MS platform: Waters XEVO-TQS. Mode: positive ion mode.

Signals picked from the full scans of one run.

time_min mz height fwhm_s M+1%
14.12 628.571 7.7e6 19 -
14.17 622.682 9.0e6 44 -
14.17 488.005 9.0e6 47 -
14.17 528.076 8.3e6 25 -
14.17 583.957 8.1e6 44 -
14.17 460.608 8.0e6 25 -
14.17 753.834 7.9e6 44 -
14.23 180.855 8.7e6 19 -
14.23 599.063 7.0e6 38 -
14.33 578.708 7.5e6 25 -
14.38 797.871 8.0e6 35 -
14.44 487.941 9.8e6 32 -
14.44 562.065 9.0e6 28 -
14.44 570.579 8.1e6 146 -
14.49 305.692 9.0e6 158 -
14.49 643.101 7.5e6 54 -
14.54 561.937 7.8e6 57 -
14.54 540.750 7.4e6 25 -
14.60 584.789 8.7e6 174 -
14.65 584.021 9.1e6 25 -
